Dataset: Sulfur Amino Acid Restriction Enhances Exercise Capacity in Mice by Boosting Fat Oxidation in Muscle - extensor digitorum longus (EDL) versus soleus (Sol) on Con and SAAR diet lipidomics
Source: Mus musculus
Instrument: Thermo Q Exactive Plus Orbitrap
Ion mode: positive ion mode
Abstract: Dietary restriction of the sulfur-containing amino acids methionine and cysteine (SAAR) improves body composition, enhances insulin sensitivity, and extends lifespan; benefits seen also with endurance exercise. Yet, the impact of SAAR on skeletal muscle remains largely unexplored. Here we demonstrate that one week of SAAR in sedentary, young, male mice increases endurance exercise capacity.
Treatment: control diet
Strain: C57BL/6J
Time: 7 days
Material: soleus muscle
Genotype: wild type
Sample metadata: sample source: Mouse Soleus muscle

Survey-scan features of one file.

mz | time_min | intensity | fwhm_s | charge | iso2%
906.259 | 16.78 | 4.7e6 | 10 | 1 | 74
678.566 | 16.83 | 1.0e6 | 11 | 1 | 12
714.686 | 16.90 | 7.2e5 | 13 | 1 | 15
622.613 | 16.92 | 8.7e5 | 8 | 1 | -
614.571 | 16.97 | 1.1e6 | 11 | 1 | 10
648.628 | 16.99 | 1.7e6 | 10 | 1 | 10
628.550 | 16.99 | 7.6e5 | 11 | 1 | -
579.534 | 16.99 | 7.2e5 | 11 | 1 | -
704.581 | 17.04 | 7.1e5 | 8 | 1 | -
640.587 | 17.09 | 8.7e5 | 11 | 1 | -
980.277 | 17.11 | 3.6e6 | 8 | 1 | 88
654.566 | 17.11 | 3.1e6 | 11 | 1 | 9
753.427 | 17.23 | 4.5e7 | 11 | 1 | 6
758.382 | 17.23 | 1.4e6 | 11 | 1 | -
835.505 | 17.23 | 1.1e6 | 13 | 1 | -
636.628 | 17.23 | 7.7e5 | 8 | 1 | -
680.582 | 17.32 | 5.1e6 | 10 | 1 | 11
872.709 | 17.32 | 1.2e6 | 13 | 1 | 17
692.582 | 17.39 | 1.5e6 | 14 | 1 | 11
706.597 | 17.44 | 2.6e6 | 10 | 1 | 11
878.743 | 17.51 | 7.4e5 | 13 | 1 | 17
650.644 | 17.53 | 1.4e6 | 10 | 1 | 12
679.431 | 17.58 | 4.0e6 | 8 | 1 | 10
656.582 | 17.60 | 2.3e6 | 10 | - | -
642.603 | 17.60 | 1.4e6 | 11 | 1 | 10
818.734 | 17.60 | 1.1e6 | 192 | 1 | -
648.607 | 17.60 | 8.9e5 | 10 | 1 | -
607.566 | 17.60 | 8.8e5 | 10 | 1 | -
904.759 | 17.65 | 1.4e6 | 14 | 1 | -
682.598 | 17.72 | 5.8e6 | 10 | 1 | -
752.675 | 17.72 | 6.5e5 | 10 | 1 | -
930.775 | 17.77 | 1.6e6 | 13 | 1 | -
781.459 | 17.81 | 3.8e7 | 11 | 1 | 7
708.612 | 17.81 | 4.2e6 | 11 | 1 | 11
744.592 | 17.81 | 1.2e6 | 10 | 1 | 14
786.413 | 17.81 | 9.3e5 | 11 | 1 | -
863.537 | 17.84 | 9.3e5 | 11 | 1 | -
734.628 | 17.93 | 1.4e6 | 10 | 1 | 11
732.616 | 17.95 | 6.5e5 | 13 | 1 | -
906.775 | 17.98 | 1.6e6 | 13 | 1 | 20
932.791 | 18.07 | 1.5e6 | 11 | 1 | 21
684.613 | 18.09 | 1.7e6 | 14 | - | -
710.628 | 18.19 | 3.1e6 | 10 | 1 | 11
647.458 | 18.26 | 7.8e7 | 10 | 1 | 11
736.644 | 18.28 | 2.2e6 | 11 | 1 | 12
814.444 | 18.33 | 6.5e5 | 11 | 1 | -
809.489 | 18.35 | 2.7e7 | 13 | 1 | 7
399.177 | 18.35 | 8.1e5 | 194 | - | -
762.660 | 18.37 | 1.3e6 | 11 | 1 | 10
788.676 | 18.49 | 1.4e6 | 11 | 1 | -
712.643 | 18.54 | 8.0e5 | 11 | - | -
748.826 | 18.54 | 6.4e5 | 22 | 1 | -
738.660 | 18.58 | 2.2e6 | 13 | 1 | 11
817.608 | 18.61 | 2.6e6 | 10 | 1 | 19
894.732 | 18.61 | 2.0e6 | 8 | 1 | -
840.685 | 18.61 | 2.0e6 | 8 | 1 | 18
812.654 | 18.63 | 5.2e7 | 10 | 1 | 19
795.628 | 18.63 | 7.1e6 | 10 | 1 | 19
882.732 | 18.63 | 3.6e6 | 8 | 1 | 19
868.716 | 18.63 | 1.3e6 | 8 | 1 | 19
814.688 | 18.65 | 1.3e6 | 13 | 1 | -
764.675 | 18.70 | 5.8e6 | 10 | 1 | 15
790.691 | 18.79 | 8.4e6 | 11 | 1 | 15
837.521 | 18.82 | 1.5e7 | 11 | 1 | 9
840.706 | 18.86 | 1.0e6 | 20 | 1 | -
762.842 | 18.86 | 9.1e5 | 18 | 1 | 17
816.706 | 18.91 | 1.4e7 | 10 | 1 | 16
778.691 | 18.91 | 8.4e5 | 14 | 1 | 14
898.785 | 18.91 | 7.8e5 | 14 | 1 | -
740.675 | 18.96 | 1.7e6 | 10 | 1 | 13
804.706 | 18.98 | 1.2e6 | 14 | 1 | 13
766.691 | 19.00 | 8.4e6 | 10 | 1 | 14
842.722 | 19.03 | 1.3e7 | 11 | 1 | 19
550.555 | 19.03 | 6.4e5 | 13 | 1 | -
866.722 | 19.07 | 1.5e6 | 20 | 1 | -
848.768 | 19.07 | 7.7e5 | 15 | 1 | -
830.722 | 19.10 | 1.7e6 | 11 | 1 | -
792.706 | 19.12 | 3.0e7 | 10 | 1 | 16
862.784 | 19.12 | 1.5e6 | 11 | 1 | -
871.747 | 19.12 | 6.6e5 | 11 | - | -
868.737 | 19.14 | 1.8e7 | 11 | 1 | -
874.784 | 19.14 | 1.6e6 | 15 | 1 | -
892.737 | 19.17 | 3.4e6 | 15 | 1 | -
818.722 | 19.19 | 6.1e7 | 10 | 1 | 17
888.800 | 19.19 | 2.9e6 | 11 | 1 | 22
823.677 | 19.19 | 1.4e6 | 10 | 1 | 14
865.551 | 19.21 | 6.5e6 | 11 | 1 | 10
780.706 | 19.24 | 1.7e6 | 14 | 1 | 13
856.737 | 19.24 | 1.3e6 | 14 | 1 | -
972.821 | 19.24 | 8.5e5 | 17 | 1 | -
894.753 | 19.26 | 1.9e7 | 11 | 1 | -
900.799 | 19.26 | 2.4e6 | 15 | 1 | -
918.753 | 19.28 | 5.0e6 | 11 | 1 | -
849.692 | 19.28 | 2.1e6 | 10 | 1 | -
844.738 | 19.31 | 9.7e7 | 11 | 1 | 19
914.816 | 19.31 | 4.4e6 | 11 | 1 | 21
806.722 | 19.31 | 3.5e6 | 13 | 1 | 11
880.716 | 19.31 | 3.0e6 | 8 | 1 | 21
926.815 | 19.33 | 3.7e6 | 14 | 1 | -
882.752 | 19.33 | 7.9e5 | 13 | 1 | -
768.706 | 19.35 | 5.0e6 | 10 | 1 | 20
875.708 | 19.38 | 2.6e6 | 10 | 1 | -
870.753 | 19.40 | 1.2e8 | 10 | 1 | 20
832.738 | 19.40 | 5.3e6 | 11 | 1 | -
944.768 | 19.40 | 4.6e6 | 8 | 1 | -
952.831 | 19.40 | 2.9e6 | 14 | 1 | -
954.846 | 19.40 | 2.2e6 | 11 | 1 | -
850.785 | 19.40 | 8.5e5 | 10 | 1 | -
794.722 | 19.42 | 3.8e7 | 8 | 1 | 16
940.831 | 19.42 | 4.8e6 | 11 | 1 | -
864.801 | 19.42 | 2.6e6 | 10 | 1 | 21
878.815 | 19.42 | 1.2e6 | 8 | 1 | 21
549.487 | 19.47 | 1.2e6 | 17 | - | -
974.837 | 19.47 | 1.1e6 | 17 | 1 | 22
820.738 | 19.49 | 1.2e8 | 10 | 1 | 18
858.753 | 19.49 | 6.0e6 | 11 | 1 | -
876.799 | 19.49 | 2.7e6 | 11 | 1 | -
978.847 | 19.49 | 1.9e6 | 10 | 1 | -
901.723 | 19.49 | 1.6e6 | 10 | 1 | 21
980.862 | 19.49 | 1.6e6 | 8 | 1 | -
825.692 | 19.49 | 1.4e6 | 10 | 1 | 21
925.803 | 19.49 | 1.1e6 | 10 | - | -
968.769 | 19.49 | 7.7e5 | 8 | 1 | -
896.768 | 19.52 | 1.0e8 | 11 | 1 | 22
890.816 | 19.52 | 8.2e6 | 10 | 1 | 19
904.831 | 19.52 | 3.8e6 | 11 | 1 | 20
966.847 | 19.52 | 3.3e6 | 10 | 1 | 25
547.471 | 19.52 | 7.4e5 | 11 | 1 | -
782.722 | 19.54 | 1.2e6 | 15 | 1 | -
902.815 | 19.56 | 4.5e6 | 15 | 1 | -
846.754 | 19.59 | 2.6e8 | 10 | 1 | 18
916.831 | 19.59 | 1.5e7 | 10 | 1 | 21
920.768 | 19.59 | 1.3e7 | 13 | 1 | -
930.846 | 19.59 | 7.5e6 | 10 | 1 | 20
884.768 | 19.59 | 3.9e6 | 10 | 1 | -
851.707 | 19.59 | 2.6e6 | 10 | 1 | 19
911.780 | 19.59 | 6.4e5 | 14 | 1 | -
970.783 | 19.61 | 7.8e5 | 14 | 1 | -
808.737 | 19.63 | 3.4e6 | 11 | 1 | 17
893.582 | 19.63 | 1.9e6 | 11 | 1 | 11
946.784 | 19.65 | 8.1e6 | 10 | 1 | -
928.831 | 19.65 | 6.6e6 | 15 | 1 | -
573.487 | 19.65 | 9.6e5 | 13 | 1 | -
872.769 | 19.70 | 3.1e8 | 11 | 1 | 20
942.846 | 19.70 | 1.8e7 | 10 | 1 | 22
956.862 | 19.70 | 8.4e6 | 11 | 1 | 22
834.753 | 19.70 | 7.2e6 | 13 | 1 | -
877.722 | 19.70 | 3.4e6 | 11 | 1 | 16
937.795 | 19.70 | 9.1e5 | 10 | 1 | -
914.817 | 19.70 | 8.4e5 | 11 | 1 | -
954.846 | 19.72 | 9.4e6 | 13 | 1 | -
944.826 | 19.72 | 8.2e5 | 13 | 1 | -
866.817 | 19.75 | 1.6e6 | 8 | 1 | 12
880.829 | 19.75 | 7.7e5 | 10 | 1 | -
796.738 | 19.77 | 1.7e7 | 8 | 1 | 14
968.862 | 19.77 | 1.1e7 | 10 | 1 | 24
982.878 | 19.77 | 4.6e6 | 8 | - | -
980.862 | 19.77 | 4.1e6 | 10 | 1 | -
601.518 | 19.77 | 1.1e6 | 15 | 1 | -
599.502 | 19.77 | 1.0e6 | 11 | 1 | -
940.833 | 19.77 | 6.8e5 | 10 | 1 | -
898.784 | 19.79 | 2.5e8 | 10 | 1 | 22
860.769 | 19.79 | 1.3e7 | 10 | 1 | 17
903.739 | 19.79 | 2.7e6 | 10 | 1 | 22
927.818 | 19.79 | 2.2e6 | 10 | - | -
822.754 | 19.82 | 1.2e8 | 10 | 1 | 17
892.832 | 19.82 | 9.4e6 | 10 | 1 | 19
906.846 | 19.82 | 4.0e6 | 10 | 1 | 23
878.816 | 19.82 | 2.2e6 | 10 | 1 | -
827.708 | 19.84 | 7.9e5 | 8 | 1 | -
549.487 | 19.86 | 2.0e6 | 11 | 1 | -
922.784 | 19.89 | 1.4e7 | 20 | 1 | -
886.784 | 19.89 | 9.5e6 | 10 | 1 | -
904.831 | 19.89 | 5.5e6 | 14 | 1 | -
577.518 | 19.89 | 1.1e6 | 17 | - | -
848.770 | 19.91 | 2.9e8 | 10 | 1 | 18
918.847 | 19.91 | 2.1e7 | 10 | 1 | 19
932.862 | 19.91 | 9.8e6 | 10 | 1 | 22
853.723 | 19.91 | 2.6e6 | 10 | 1 | 16
551.503 | 19.91 | 8.1e5 | 17 | 1 | -
890.817 | 19.91 | 7.6e5 | 11 | - | -
891.819 | 19.93 | 7.7e5 | 10 | - | -
948.799 | 19.96 | 5.9e6 | 18 | 1 | -
930.846 | 19.98 | 8.1e6 | 15 | 1 | -
575.502 | 19.98 | 2.7e6 | 13 | 1 | 7
810.753 | 19.98 | 2.0e6 | 14 | 1 | 16
912.799 | 19.98 | 1.7e6 | 11 | 1 | -
875.609 | 19.98 | 7.8e5 | 7 | 1 | -
874.785 | 20.00 | 4.3e8 | 10 | 1 | 20
944.862 | 20.00 | 2.5e7 | 10 | 1 | 21
958.877 | 20.00 | 1.2e7 | 10 | 1 | 23
924.799 | 20.00 | 9.2e6 | 18 | 1 | -
879.738 | 20.00 | 2.8e6 | 13 | 1 | 24
939.811 | 20.00 | 1.5e6 | 8 | 1 | -
916.832 | 20.00 | 1.2e6 | 13 | 1 | -
946.841 | 20.00 | 1.0e6 | 11 | 1 | 20
956.862 | 20.05 | 8.5e6 | 13 | 1 | -
836.769 | 20.05 | 5.3e6 | 11 | 1 | 19
601.518 | 20.05 | 2.0e6 | 13 | 1 | -
900.800 | 20.10 | 2.9e8 | 10 | 1 | 22
